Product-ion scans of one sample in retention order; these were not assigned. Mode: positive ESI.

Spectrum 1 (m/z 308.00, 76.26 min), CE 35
281.69=41.29, 289.74=100.00, 298.74=48.95, 302.89=59.85

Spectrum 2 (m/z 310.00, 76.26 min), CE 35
290.79=7.19, 291.87=100.00

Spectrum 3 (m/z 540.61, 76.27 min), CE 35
326.83=1.37, 522.82=3.56, 523.81=1.87, 525.24=1.13
534.64=100.00, 536.16=2.21, 540.93=2.44

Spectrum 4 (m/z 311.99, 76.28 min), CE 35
194.88=7.52, 223.82=73.73, 269.80=12.30, 283.73=22.42
293.72=100.00, 294.79=19.26

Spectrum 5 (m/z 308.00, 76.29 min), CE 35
247.89=31.96, 286.77=85.48, 289.91=100.00

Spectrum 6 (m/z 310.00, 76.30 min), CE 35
285.96=55.89, 292.92=100.00

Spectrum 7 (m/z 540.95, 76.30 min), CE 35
326.79=1.33, 491.03=1.07, 509.41=1.38, 522.77=2.28
523.76=2.16, 525.39=1.90, 534.70=100.00, 536.47=2.22
540.94=3.93

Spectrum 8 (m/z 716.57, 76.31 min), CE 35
502.84=31.42, 503.85=4.07, 535.88=3.71, 553.53=12.07
574.05=2.14, 575.04=14.71, 644.97=1.09, 698.02=100.00
698.80=13.87, 699.63=5.02

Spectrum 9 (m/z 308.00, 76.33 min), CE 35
248.90=90.74, 280.72=39.72, 289.79=91.80, 290.69=100.00

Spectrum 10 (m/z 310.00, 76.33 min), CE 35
171.90=20.73, 282.12=95.39, 291.98=100.00

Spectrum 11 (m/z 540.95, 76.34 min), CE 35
509.50=1.05, 522.76=2.10, 523.75=2.08, 525.19=1.19
534.66=100.00, 536.00=2.01, 536.86=1.07, 540.84=4.15

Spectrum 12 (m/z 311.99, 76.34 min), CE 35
284.14=34.03, 291.24=100.00, 295.17=23.54

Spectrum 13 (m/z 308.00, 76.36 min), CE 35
263.31=18.46, 287.78=34.63, 289.82=100.00

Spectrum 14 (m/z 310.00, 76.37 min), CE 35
258.89=21.26, 267.72=100.00, 281.80=22.28, 291.70=44.44
292.74=11.99, 299.83=70.66

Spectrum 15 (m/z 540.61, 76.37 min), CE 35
326.83=1.62, 490.94=1.02, 497.57=1.00, 509.33=1.18
522.68=4.72, 523.83=1.05, 534.58=100.00, 535.96=1.07
536.65=1.91, 540.82=2.99

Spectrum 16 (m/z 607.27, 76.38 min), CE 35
606.87=100.00

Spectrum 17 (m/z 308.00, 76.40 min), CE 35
279.13=77.92, 306.03=100.00

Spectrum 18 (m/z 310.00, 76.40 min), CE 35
267.33=16.44, 268.79=12.26, 272.81=14.99, 282.73=100.00
291.96=61.84

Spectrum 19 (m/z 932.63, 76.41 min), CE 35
310.84=1.14, 312.78=9.09, 334.83=10.79, 573.08=11.54
590.12=16.70, 590.94=100.00, 734.90=8.67, 749.67=4.09
750.94=8.22, 751.93=19.26, 752.73=14.31, 913.31=2.01
914.24=3.32, 932.73=1.00

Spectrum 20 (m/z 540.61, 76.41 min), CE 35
326.76=1.00, 491.12=1.12, 522.57=3.74, 523.74=1.36
534.63=100.00, 535.92=1.96, 536.78=1.06, 540.93=3.19

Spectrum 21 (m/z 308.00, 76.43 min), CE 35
290.78=100.00

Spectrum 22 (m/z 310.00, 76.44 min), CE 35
152.82=66.48, 251.86=100.00, 262.83=37.07, 272.73=47.21
281.70=43.74, 282.80=19.07, 289.03=54.71, 307.99=98.43

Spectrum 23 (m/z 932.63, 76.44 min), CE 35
312.88=12.27, 334.88=7.45, 573.13=13.94, 590.22=25.32
590.89=100.00, 716.83=1.31, 734.96=8.48, 750.13=2.08
751.56=23.91, 752.50=20.18, 753.31=1.12, 911.80=2.33
913.66=2.70

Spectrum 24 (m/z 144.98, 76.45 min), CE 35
144.50=100.00, 145.47=4.86

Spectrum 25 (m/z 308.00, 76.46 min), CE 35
243.77=75.12, 266.75=100.00

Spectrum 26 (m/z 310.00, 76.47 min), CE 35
267.88=100.00, 291.90=63.70

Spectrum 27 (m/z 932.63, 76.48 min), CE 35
312.91=14.22, 334.90=12.62, 572.95=11.36, 589.02=1.04
590.12=9.75, 590.91=100.00, 716.97=1.24, 734.80=9.98
748.47=1.49, 750.23=4.14, 751.18=6.59, 752.40=33.81
878.60=1.59, 912.69=1.08, 913.81=2.67

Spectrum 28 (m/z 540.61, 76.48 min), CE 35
326.73=1.58, 490.92=1.57, 509.26=1.30, 522.72=4.61
523.85=1.43, 525.12=1.19, 534.62=100.00, 535.47=4.16
536.48=2.10, 540.94=2.26

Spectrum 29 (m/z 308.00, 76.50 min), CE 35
233.20=27.15, 279.78=100.00, 287.13=64.13, 289.78=37.74

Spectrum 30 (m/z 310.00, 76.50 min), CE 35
282.76=32.44, 292.80=100.00, 301.75=91.57, 305.77=33.56
307.74=36.91

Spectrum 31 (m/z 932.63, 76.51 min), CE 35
312.81=10.60, 334.79=12.05, 496.77=1.42, 573.01=13.57
590.16=17.36, 590.94=100.00, 716.67=1.10, 734.94=10.19
750.16=1.97, 751.01=5.31, 751.89=16.71, 752.63=18.98
911.75=1.39, 913.01=2.52, 914.36=2.87, 932.28=1.15

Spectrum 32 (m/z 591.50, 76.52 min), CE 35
242.74=7.50, 260.78=38.32, 278.81=1.91, 310.89=3.47
312.84=73.36, 313.74=2.00, 316.90=4.45, 330.82=2.00
334.82=66.73, 573.00=100.00, 574.28=5.27, 583.81=1.24
585.11=1.47

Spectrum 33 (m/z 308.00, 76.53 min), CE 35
279.77=16.59, 288.00=100.00, 290.03=63.75, 290.91=24.07

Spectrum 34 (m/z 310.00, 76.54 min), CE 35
241.78=18.02, 273.72=12.31, 289.13=100.00, 292.00=32.91

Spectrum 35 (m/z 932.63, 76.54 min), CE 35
312.84=14.83, 334.79=11.94, 573.10=12.92, 590.27=26.07
590.98=100.00, 735.01=8.81, 749.71=2.52, 750.60=4.60
751.59=13.10, 752.44=24.90, 910.98=1.29, 912.83=1.12
914.05=4.45, 932.61=1.30

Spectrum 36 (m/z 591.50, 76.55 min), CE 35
242.71=7.56, 260.68=27.19, 278.75=1.34, 299.05=1.28
310.90=5.25, 312.83=79.38, 316.89=4.37, 330.65=1.41
334.79=72.50, 335.82=1.62, 532.70=1.31, 554.73=1.09
573.02=100.00, 574.03=4.63

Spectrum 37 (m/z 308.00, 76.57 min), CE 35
279.93=100.00, 289.70=49.53

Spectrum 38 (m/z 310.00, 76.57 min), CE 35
250.78=71.06, 292.08=45.99, 293.28=100.00, 303.00=45.06
307.72=15.58

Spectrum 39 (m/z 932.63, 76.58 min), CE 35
312.88=12.37, 334.96=9.64, 496.88=1.06, 573.04=10.38
590.76=100.00, 734.88=8.34, 750.29=2.91, 751.41=9.83
752.48=26.73, 912.89=1.33, 913.83=1.49

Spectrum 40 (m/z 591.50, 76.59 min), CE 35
242.78=7.38, 260.70=33.88, 261.84=1.57, 278.73=1.85
280.78=1.59, 310.78=2.51, 312.90=89.21, 313.86=1.26
316.82=4.42, 330.74=1.26, 334.81=73.62, 335.91=1.21
518.75=1.44, 548.92=1.10, 573.02=100.00, 573.99=5.05

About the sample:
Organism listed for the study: Solanum lycopersicum
Mass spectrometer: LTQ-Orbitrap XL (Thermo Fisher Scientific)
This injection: dev stage: stage 4 fruit; tissue: fruit; ecotype: Micro-Tom; organism: Solanum lycopersicum; cultivar: Micro-Tom
Title: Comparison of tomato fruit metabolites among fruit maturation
